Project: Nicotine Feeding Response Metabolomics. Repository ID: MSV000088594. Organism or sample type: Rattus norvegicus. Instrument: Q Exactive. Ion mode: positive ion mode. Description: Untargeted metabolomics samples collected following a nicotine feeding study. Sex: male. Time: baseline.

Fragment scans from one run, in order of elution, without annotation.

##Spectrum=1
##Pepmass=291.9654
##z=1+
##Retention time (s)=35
60.0561 | 4; 63.9249 | 2; 69.9781 | 2;
70.0654 | 2; 84.0810 | 3; 90.9767 | 79;
92.9810 | 5; 116.0710 | 3; 118.0865 | 100;
119.0900 | 4; 128.0711 | 3; 173.1250 | 3;
175.1193 | 59; 176.1228 | 3; 222.9391 | 4;
224.9278 | 18; 231.0182 | 3; 283.1926 | 3
END

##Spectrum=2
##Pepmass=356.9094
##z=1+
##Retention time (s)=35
90.9767 | 100; 219.0831 | 3; 220.0870 | 4;
220.9348 | 68; 221.9379 | 3; 288.9221 | 30
END

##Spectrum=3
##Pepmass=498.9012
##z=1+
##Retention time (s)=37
90.9767 | 41; 120.0035 | 4; 134.0193 | 3;
150.0140 | 6; 158.9642 | 34; 164.0294 | 13;
169.9857 | 6; 173.0302 | 4; 177.0249 | 4;
191.0408 | 100; 191.0770 | 3; 192.0445 | 3;
219.0831 | 2; 220.0673 | 4; 226.9517 | 42;
297.0106 | 3; 332.0390 | 4; 332.0804 | 5;
338.0374 | 2; 353.0937 | 3; 359.0913 | 9;
381.0734 | 2
END

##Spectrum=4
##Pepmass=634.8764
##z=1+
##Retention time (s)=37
90.9767 | 5; 91.8906 | 13; 120.0037 | 6;
127.9668 | 5; 134.0193 | 8; 150.0141 | 9;
158.9641 | 8; 164.0294 | 26; 169.9859 | 21;
177.0252 | 10; 191.0408 | 100; 192.0440 | 7;
213.0229 | 6; 214.0070 | 5; 220.0672 | 16;
226.9519 | 16; 286.1308 | 4; 332.0812 | 8;
338.0368 | 5; 345.1655 | 5; 346.3974 | 4;
359.0921 | 9; 360.0190 | 5; 361.0041 | 10;
382.0584 | 5; 393.8478 | 4; 445.4706 | 4;
470.4570 | 5
END

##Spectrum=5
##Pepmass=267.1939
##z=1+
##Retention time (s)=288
56.0712 | 5; 70.9356 | 5; 80.9482 | 11;
90.9768 | 15; 95.0859 | 8; 113.0088 | 8;
123.0807 | 14; 137.0582 | 13; 158.9646 | 9;
182.8554 | 5; 183.0930 | 7; 209.1174 | 8;
216.9590 | 6; 265.2491 | 7; 267.1943 | 100
END
